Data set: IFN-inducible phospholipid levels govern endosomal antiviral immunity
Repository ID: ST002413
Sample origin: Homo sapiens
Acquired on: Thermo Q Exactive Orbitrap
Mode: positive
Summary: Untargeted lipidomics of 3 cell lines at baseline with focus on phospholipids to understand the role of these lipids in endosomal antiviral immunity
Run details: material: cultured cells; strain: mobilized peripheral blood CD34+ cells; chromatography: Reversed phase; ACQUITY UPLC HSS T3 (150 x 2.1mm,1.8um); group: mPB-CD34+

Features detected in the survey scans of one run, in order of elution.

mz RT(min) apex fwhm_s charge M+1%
562.930 2.32 6.7e3 45 - -
343.118 2.34 3.2e4 4 - -
155.148 2.34 9.9e3 16 - -
223.154 2.34 6.8e3 95 - -
139.018 2.35 3.0e4 190 - -
127.127 2.35 1.0e4 19 - -
156.009 2.35 8.7e3 189 - -
449.149 2.38 1.2e5 4 1 21
509.207 2.38 2.6e4 4 - -
167.049 2.38 1.5e4 147 - -
141.989 2.38 9.6e3 210 - -
230.140 2.40 1.1e4 283 - -
266.175 2.41 5.3e4 5 - -
239.978 2.41 6.8e3 21 - -
181.123 2.41 6.8e3 146 - -
175.985 2.43 1.4e4 208 - -
217.950 2.43 8.4e3 136 - -
500.380 2.43 8.2e3 7 - -
201.002 2.44 3.3e4 278 - -
176.983 2.44 3.1e4 228 - -
182.032 2.44 2.4e4 203 - -
155.148 2.44 1.1e4 15 - -
225.109 2.47 2.6e4 157 - -
315.178 2.47 1.9e4 4 - -
241.050 2.47 1.1e4 154 - -
183.010 2.49 1.8e4 259 - -
157.975 2.50 2.2e4 296 - -
315.265 2.53 5.8e4 4 - -
212.201 2.53 2.7e4 6 - -
143.981 2.53 1.3e4 285 - -
192.139 2.53 9.6e3 113 - -
242.090 2.53 6.9e3 42 - -
250.178 2.55 2.7e4 77 - -
286.249 2.55 1.6e4 35 - -
287.141 2.55 1.0e4 4 - -
229.199 2.55 8.8e3 46 - -
185.059 2.56 8.1e3 124 - -
283.118 2.59 1.2e4 5 - -
218.191 2.59 6.8e3 99 - -
299.916 2.62 7.4e3 137 - -
520.333 2.62 8.3e3 46 - -
258.889 2.62 6.7e3 91 - -
255.196 2.65 1.1e4 489 - -
211.169 2.65 1.1e4 115 - -
193.159 2.65 7.5e3 126 - -
175.148 2.68 7.5e3 107 - -
373.128 2.68 3.7e4 4 - -
177.044 2.68 1.4e4 303 - -
132.133 2.71 1.4e4 36 - -
227.164 2.71 7.4e3 95 - -
432.238 2.74 7.5e3 5 - -
200.997 2.74 1.2e5 317 - -
404.207 2.74 6.3e4 4 - -
425.136 2.74 5.7e4 4 - -
409.162 2.74 5.7e4 4 - -
241.123 2.74 1.6e4 269 - -
159.970 2.74 9.5e3 232 - -
267.123 2.74 9.0e3 4 - -
351.002 2.74 7.2e3 44 - -
127.127 2.74 7.0e3 22 - -
278.932 2.77 1.3e4 133 - -
141.091 2.77 6.8e3 35 - -
443.233 2.77 4.5e4 4 1 32
184.057 2.77 7.8e3 110 - -
273.254 2.80 1.8e4 5 - -
176.023 2.80 8.1e3 146 - -
421.336 2.80 7.9e3 163 - -
237.990 2.83 1.3e4 113 - -
241.086 2.84 6.4e4 216 - -
240.916 2.84 1.0e4 150 - -
181.015 2.86 4.4e4 285 - -
202.994 2.86 1.7e4 278 - -
241.026 2.87 8.7e3 108 - -
398.923 2.87 8.4e3 125 - -
225.149 2.89 3.0e4 4 - -
300.914 2.92 1.3e4 151 - -
205.111 2.92 6.9e3 80 - -
158.973 2.95 5.6e4 357 - -
244.140 2.95 3.1e4 287 - -
403.175 2.95 2.0e4 4 - -
256.961 2.95 1.3e4 102 - -
155.160 2.95 9.9e3 104 - -
180.045 2.95 7.0e3 153 - -
283.118 2.96 1.2e4 4 - -
170.118 2.96 1.0e4 396 - -
156.033 2.98 1.4e4 372 - -
372.319 2.99 7.3e3 152 - -
477.380 3.01 5.4e4 4 1 28
463.365 3.01 4.8e4 4 1 27
393.286 3.01 2.2e4 4 - -
376.259 3.01 1.8e4 4 - -
500.307 3.02 2.0e4 5 - -
260.081 3.02 1.4e4 261 - -
158.049 3.04 4.9e4 335 - -
353.223 3.04 2.0e4 4 - -
392.288 3.07 8.5e3 227 - -
141.133 3.08 1.1e4 55 - -
258.207 3.08 7.3e3 4 - -
306.204 3.08 6.5e3 45 - -
167.118 3.10 6.7e3 190 - -
186.080 3.11 2.0e4 241 - -
223.064 3.11 1.4e4 4 - -
127.128 3.11 6.7e3 42 - -
285.226 3.13 1.0e4 197 - -
253.180 3.13 6.7e3 64 - -
183.975 3.14 6.7e3 15 - -
129.111 3.14 6.5e3 88 - -
172.170 3.16 1.2e5 4 1 9
259.097 3.17 1.4e4 192 - -
272.222 3.17 1.1e4 9 - -
140.038 3.20 1.5e4 330 - -
141.133 3.20 1.2e4 16 - -
158.118 3.20 9.4e3 312 - -
384.334 3.20 7.1e3 34 - -
155.163 3.20 6.6e3 51 - -
181.065 3.22 3.6e4 314 - -
204.090 3.23 7.0e3 164 - -
242.089 3.23 6.7e3 18 - -
471.307 3.26 3.5e4 4 - -
246.243 3.26 2.5e4 8 - -
132.133 3.26 1.6e4 38 - -
202.000 3.26 7.8e3 135 - -
239.164 3.26 6.5e3 53 - -
298.238 3.29 9.3e3 112 - -
257.021 3.29 7.3e3 88 - -
149.060 3.29 1.7e4 5 - -
500.307 3.32 7.3e3 6 - -
300.974 3.35 8.7e3 146 - -
200.004 3.38 2.1e4 205 - -
515.008 3.38 7.4e3 38 - -
496.901 3.38 6.6e3 20 - -
351.002 3.38 6.5e3 13 - -
203.088 3.41 8.2e3 69 - -
269.175 3.41 6.6e3 4 - -
344.985 3.41 6.4e3 40 - -
155.148 3.44 1.7e4 53 - -
473.265 3.45 8.8e4 6 1 31
599.391 3.45 3.0e4 7 1 30
415.212 3.45 2.3e4 11 1 29
432.239 3.45 1.1e4 7 - -
256.227 3.47 7.8e3 110 - -
177.139 3.51 7.1e3 185 - -
367.238 3.53 4.7e4 4 1 24
246.149 3.53 2.0e4 4 - -
363.955 3.53 7.0e3 42 - -
220.971 3.54 7.5e3 95 - -
242.089 3.54 6.6e3 9 - -
141.133 3.57 1.2e4 30 - -
237.138 3.57 7.7e3 16 - -
132.133 3.59 1.5e4 16 - -
423.289 3.62 1.5e4 4 - -
426.343 3.63 1.3e4 15 - -
181.033 3.63 7.2e3 38 - -
276.269 3.65 4.3e4 7 1 19
343.210 3.68 1.4e4 4 - -
338.254 3.68 1.3e4 3 - -
272.259 3.69 1.3e5 5 1 18
330.312 3.69 1.7e4 5 - -
235.201 3.69 7.0e3 8 - -
365.278 3.72 6.6e4 4 - -
127.128 3.72 7.4e3 4 - -
169.178 3.72 7.4e3 20 - -
204.175 3.72 6.9e3 115 - -
221.154 3.72 6.9e3 148 - -
213.185 3.72 6.6e3 139 - -
401.349 3.74 8.1e4 5 - -
431.086 3.75 4.8e4 6 1 17
127.126 3.75 1.4e4 7 - -
396.104 3.75 1.3e4 6 - -
211.194 3.75 1.1e4 53 - -
174.149 3.75 1.1e4 402 - -
453.068 3.75 7.4e3 4 - -
136.076 3.75 7.0e3 20 - -
446.237 3.75 6.8e3 33 - -
427.357 3.77 1.3e5 4 - -
327.100 3.77 7.6e4 4 1 12
284.189 3.77 7.3e4 4 - -
457.367 3.77 6.8e4 4 - -
442.331 3.77 5.8e4 4 - -
594.308 3.77 5.1e4 4 - -
352.153 3.77 4.9e4 6 - -
577.282 3.77 4.1e4 4 - -
351.119 3.77 2.9e4 5 - -
406.133 3.77 2.7e4 4 - -
406.194 3.77 2.7e4 4 - -
446.162 3.77 2.5e4 4 - -
387.162 3.77 2.3e4 4 - -
393.130 3.77 1.9e4 4 - -
302.197 3.77 1.7e4 17 - -
409.104 3.77 1.6e4 4 - -
405.135 3.77 1.5e4 4 - -
141.133 3.77 1.2e4 26 - -
446.112 3.77 1.1e4 4 - -
127.087 3.77 1.0e4 110 - -
262.150 3.77 9.5e3 258 - -
369.085 3.77 9.5e3 4 - -
469.115 3.77 9.0e3 4 - -
488.087 3.77 8.1e3 4 - -
314.269 3.77 7.2e3 80 - -
188.165 3.78 3.9e4 329 - -
